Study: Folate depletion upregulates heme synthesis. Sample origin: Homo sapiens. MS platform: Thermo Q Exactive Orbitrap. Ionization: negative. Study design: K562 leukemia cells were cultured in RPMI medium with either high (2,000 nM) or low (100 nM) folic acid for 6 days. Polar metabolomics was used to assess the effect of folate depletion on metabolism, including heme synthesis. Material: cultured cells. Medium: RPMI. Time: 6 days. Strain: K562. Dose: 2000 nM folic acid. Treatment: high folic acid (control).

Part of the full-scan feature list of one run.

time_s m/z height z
422 187.018 1.2e5 -
422 309.046 1.0e5 -
422 361.089 8.9e4 -
422 190.517 8.9e4 -
423 362.073 2.8e5 1
423 334.059 1.2e5 -
424 313.056 2.1e5 1
424 388.052 1.7e5 -
424 374.073 1.6e5 -
424 173.057 1.5e5 -
425 301.020 8.3e5 1
425 413.036 1.2e5 -
426 218.031 3.8e5 -
426 293.997 8.8e4 -
429 198.041 2.5e5 -
429 212.068 1.8e5 -
429 265.056 1.5e5 -
429 274.065 1.2e5 -
429 220.179 9.5e4 -
429 282.084 8.9e4 -
431 177.040 4.9e5 -
431 140.035 1.2e5 -
431 430.071 9.6e4 -
433 99.020 6.8e5 -
433 239.020 5.9e5 -
433 254.030 5.1e5 1
433 210.041 4.0e5 -
433 294.993 3.6e5 1
433 182.046 2.6e5 -
433 245.030 2.5e5 -
433 366.068 2.3e5 -
433 220.046 1.8e5 -
433 131.046 1.6e5 -
433 114.051 1.0e5 -
433 164.992 9.8e4 -
433 273.025 9.5e4 -
434 348.057 1.5e5 -
434 241.035 1.3e5 -
434 345.047 1.2e5 -
434 289.056 1.0e5 -
435 139.999 8.8e5 -
435 237.015 6.0e5 1
435 172.025 5.5e5 -
435 429.067 4.8e5 -
435 215.067 4.8e5 1
435 261.025 4.1e5 1
435 297.073 2.6e5 1
435 784.154 2.2e5 1
435 275.088 2.1e5 1
435 173.009 2.0e5 -
435 251.019 1.4e5 -
435 284.041 1.3e5 -
435 186.004 1.3e5 -
435 188.020 1.3e5 -
435 175.036 1.2e5 -
435 230.030 1.2e5 -
435 316.067 1.0e5 -
435 225.040 9.9e4 -
435 103.999 9.4e4 -
435 144.030 9.3e4 -
435 276.036 9.3e4 -
435 238.036 9.0e4 -
435 391.100 8.5e4 -
435 372.094 8.5e4 -
437 165.041 3.2e5 -
437 172.958 2.4e5 -
437 385.041 2.3e5 -
437 227.020 1.8e5 -
437 120.070 1.8e5 -
437 391.571 1.5e5 -
437 303.036 1.4e5 -
437 240.051 1.2e5 -
437 215.020 1.1e5 -
437 193.035 1.1e5 -
437 261.061 9.8e4 -
437 358.078 9.5e4 -
437 205.035 9.3e4 -
437 176.056 9.1e4 -
437 301.068 8.5e4 -
437 234.062 8.5e4 -
437 154.947 8.5e4 -
438 346.042 2.9e5 -
438 307.067 2.2e5 1
438 388.089 1.4e5 -
438 370.042 1.0e5 -
439 323.062 5.7e5 1
439 111.020 5.4e5 -
439 352.089 4.7e5 -
439 293.051 4.6e5 1
439 169.025 3.3e5 -
439 244.046 2.8e5 -
439 246.062 2.4e5 -
439 326.052 2.0e5 1
439 333.046 2.0e5 1
439 274.057 1.9e5 -
439 197.009 1.8e5 -
439 268.046 1.8e5 -
439 133.014 1.5e5 -
439 248.058 1.3e5 -
439 216.051 1.2e5 -
439 283.046 1.2e5 -
439 201.052 1.1e5 -
439 138.020 1.0e5 -
439 344.062 9.7e4 -
439 239.140 8.6e4 -
439 242.067 8.5e4 -
439 306.047 8.5e4 -
441 249.042 3.2e5 -
441 305.015 2.2e5 -
441 337.037 1.3e5 -
441 249.025 1.1e5 -
441 341.051 8.5e4 -
442 265.073 8.8e5 1
442 217.035 8.1e5 -
442 189.021 6.5e5 -
442 304.981 2.7e5 -
442 176.020 2.5e5 -
442 264.077 2.0e5 -
442 359.090 1.9e5 1
442 125.036 1.8e5 -
442 185.057 1.5e5 -
442 188.024 1.4e5 -
442 158.009 1.3e5 -
442 457.110 1.2e5 1
442 235.121 1.2e5 -
442 209.057 9.7e4 -
442 373.078 9.0e4 -
442 193.014 8.6e4 -
443 286.970 1.8e5 -
444 208.993 7.8e5 -
444 151.061 6.8e5 -
444 207.996 2.0e5 -
444 383.122 1.4e5 1
444 163.061 8.6e4 -
446 153.019 8.0e5 -
446 104.990 3.7e5 -
446 202.048 3.5e5 -
446 275.041 3.0e5 1
446 220.039 2.2e5 -
446 183.041 1.8e5 -
446 229.046 1.0e5 -
446 310.068 9.4e4 -
446 93.035 9.3e4 -
446 303.984 8.7e4 -
448 105.006 3.4e5 -
448 105.012 2.8e5 -
448 308.075 2.1e5 -
448 219.046 1.5e5 -
448 204.088 1.5e5 -
448 186.087 1.4e5 -
448 420.145 9.8e4 -
448 307.080 9.0e4 -
448 426.089 8.8e4 -
450 219.020 5.8e5 -
450 105.048 5.4e5 -
450 190.094 5.4e5 -
450 219.022 4.3e5 -
450 127.001 3.8e5 -
450 131.016 2.4e5 -
450 119.035 1.5e5 -
450 476.098 1.3e5 1
450 248.993 1.1e5 -
450 362.103 9.5e4 -
452 330.979 6.3e5 -
452 306.076 5.5e5 -
452 72.993 5.4e5 -
452 422.124 4.9e5 1
452 145.012 2.1e5 -
452 146.975 1.8e5 -
452 254.001 1.6e5 -
452 160.977 1.3e5 -
452 211.046 1.1e5 -
452 187.072 1.1e5 -
452 237.545 1.0e5 -
452 235.004 9.6e4 -
453 234.991 6.9e5 -
453 318.046 4.1e5 -
454 219.043 5.5e5 -
454 105.025 3.8e5 -
454 105.027 3.5e5 -
454 196.025 2.8e5 -
454 105.030 2.3e5 -
454 103.004 2.0e5 -
454 164.986 1.7e5 -
454 218.945 1.3e5 -
454 101.005 1.3e5 -
454 107.026 1.0e5 -
454 198.004 8.5e4 -
457 105.024 5.2e5 -
457 105.009 2.9e5 -
459 149.045 2.5e5 -
459 328.079 2.3e5 -
459 218.067 1.3e5 -
459 219.050 9.7e4 -
459 129.092 9.2e4 -
461 306.046 1.2e5 -
461 388.052 1.1e5 1
463 129.019 3.3e5 -
463 297.009 2.4e5 -
463 127.040 2.4e5 -
463 215.020 1.9e5 -
463 286.970 1.9e5 -
463 304.981 1.5e5 -
463 305.032 1.4e5 -
463 294.083 1.2e5 -
464 305.051 1.8e5 -
464 376.052 1.5e5 -
464 346.046 1.3e5 -
464 467.068 1.1e5 -
465 347.043 5.2e5 1
465 229.035 4.7e5 -
465 91.022 3.4e5 -
465 85.029 2.6e5 -
465 173.009 2.3e5 -
465 125.991 1.7e5 -
465 337.004 1.6e5 -
465 347.055 1.4e5 -
465 405.031 1.4e5 -
465 189.040 1.3e5 -
465 115.004 1.3e5 -
465 145.051 1.2e5 -
465 337.037 1.2e5 -
465 142.999 1.1e5 -
465 274.057 9.5e4 -
465 98.025 9.4e4 -
465 303.052 9.1e4 -
465 391.069 8.6e4 -
466 245.030 5.3e5 1
466 304.048 3.0e5 -
467 146.046 8.3e5 -
467 355.031 3.5e5 1
467 128.035 2.7e5 -
467 316.067 1.3e5 1
467 186.004 1.3e5 -
467 427.099 9.8e4 -
467 252.051 9.2e4 -
470 808.122 5.1e5 1
470 175.025 4.5e5 -
470 198.041 4.1e5 -
470 170.009 3.1e5 -
470 327.036 2.6e5 -
470 297.073 2.5e5 1
470 203.039 1.9e5 -
470 151.996 1.8e5 -
470 226.036 1.6e5 -
470 172.958 1.6e5 -
470 364.118 1.4e5 1
470 200.020 1.3e5 -
470 234.062 1.1e5 -
470 110.025 9.5e4 -
470 185.057 9.3e4 -
470 272.089 9.0e4 -
471 403.556 8.3e5 2
471 254.697 2.9e5 3
471 272.041 1.4e5 -
471 307.067 9.9e4 -
472 403.061 3.4e5 -
472 292.073 1.9e5 -
472 278.063 1.7e5 -
472 257.030 1.3e5 -
472 154.015 1.3e5 -
472 124.004 1.2e5 -
472 316.048 1.1e5 -
472 377.053 9.5e4 -
472 616.088 9.0e4 -
472 384.057 8.9e4 -
472 103.999 8.9e4 -
473 293.068 7.8e5 1
473 300.045 1.9e5 1
474 168.030 1.6e5 -
474 344.026 1.6e5 1
474 154.051 1.3e5 -
474 262.056 9.7e4 -
475 258.062 1.6e5 1
475 313.068 1.1e5 1
476 314.052 2.5e5 1
476 299.041 1.4e5 -
476 216.051 1.3e5 -
476 400.089 1.2e5 -
476 289.056 1.2e5 -
476 204.051 1.2e5 -
476 185.020 1.1e5 -
478 259.093 8.1e5 1
478 285.073 7.9e5 1
478 400.052 4.5e5 1
478 330.047 3.9e5 1
478 117.019 3.7e5 -
478 334.059 2.4e5 -
478 418.063 2.4e5 1
478 283.013 2.2e5 -
478 301.020 2.0e5 1
478 126.019 1.7e5 -
478 223.057 1.6e5 -
478 360.057 1.4e5 1
478 383.115 1.4e5 -
478 247.093 1.1e5 -
478 132.030 1.0e5 -
478 139.015 1.0e5 -
478 228.051 9.7e4 -
478 298.020 9.0e4 -
479 322.083 2.5e5 -
480 308.079 1.3e5 1
480 367.048 1.0e5 -
480 171.041 8.7e4 -
482 298.057 9.1e5 1
482 243.062 2.1e5 1
482 316.981 1.1e5 -
483 239.003 5.7e5 -
483 278.088 5.1e5 -
483 288.055 3.2e5 -
483 263.041 2.8e5 -
483 95.980 1.7e5 -
483 346.059 1.6e5 1
483 171.030 1.1e5 -
483 299.052 1.0e5 -
483 184.025 1.0e5 -
483 242.067 9.7e4 -
483 329.052 9.5e4 -
483 138.019 8.8e4 -
484 230.030 7.9e5 -
484 326.052 1.1e5 -
485 157.014 3.7e5 -
485 170.052 3.3e5 -
485 323.134 1.8e5 -
485 238.007 1.7e5 -
485 218.031 1.4e5 -
485 253.035 1.3e5 -
485 161.026 1.1e5 -
485 261.061 1.1e5 -
485 250.056 1.1e5 1
485 231.014 1.0e5 -
485 241.035 1.0e5 -
485 286.057 9.2e4 -
485 97.029 8.9e4 -
485 228.015 8.6e4 -
486 344.078 1.5e5 -
487 260.041 8.5e5 -
487 345.075 8.4e5 1
487 139.004 5.9e5 -
487 153.019 5.5e5 -
487 232.046 5.3e5 1
487 246.062 4.5e5 1
487 76.970 3.0e5 -
487 236.077 2.8e5 -
487 362.073 2.6e5 1
487 165.019 2.5e5 -
487 90.971 2.4e5 -
487 156.030 2.1e5 -
487 258.025 2.0e5 -
487 335.043 1.8e5 -
487 170.046 1.7e5 -
487 199.170 1.6e5 -
487 140.035 1.3e5 -
487 188.056 1.2e5 -
487 160.025 1.2e5 -
487 251.046 1.1e5 -
487 214.007 1.1e5 -
487 243.014 9.8e4 -
487 141.031 9.1e4 -
488 378.098 2.8e5 1
488 359.071 1.1e5 1
489 147.030 1.8e5 -
489 207.051 1.7e5 -
489 337.089 1.6e5 -
489 256.046 1.3e5 -
489 508.092 1.2e5 -
489 357.030 1.1e5 -
491 245.030 4.4e5 -
491 362.036 2.4e5 -
491 308.067 2.3e5 -
491 278.072 2.3e5 -
491 403.062 1.5e5 -
491 231.051 1.3e5 -
491 277.932 1.3e5 -
491 244.009 1.2e5 -
491 325.184 1.0e5 -
493 309.014 5.0e5 -
493 283.012 5.0e5 -
493 319.031 4.5e5 -
493 273.072 3.6e5 -
493 494.095 3.5e5 -
493 315.036 1.9e5 -
496 135.043 8.8e5 -
496 358.042 4.2e5 1
496 295.024 3.5e5 -
496 323.060 3.0e5 -
496 273.025 2.5e5 -
498 309.023 7.1e5 -
498 211.001 6.1e5 -
498 429.074 3.9e5 -
498 346.117 3.4e5 -
498 269.030 2.7e5 -
499 572.081 1.1e5 -
499 453.031 1.0e5 -
499 289.020 9.4e4 -
500 248.041 8.2e5 -
500 451.068 6.9e5 -
500 312.036 2.6e5 -
500 332.062 2.5e5 -
502 384.057 1.9e5 -
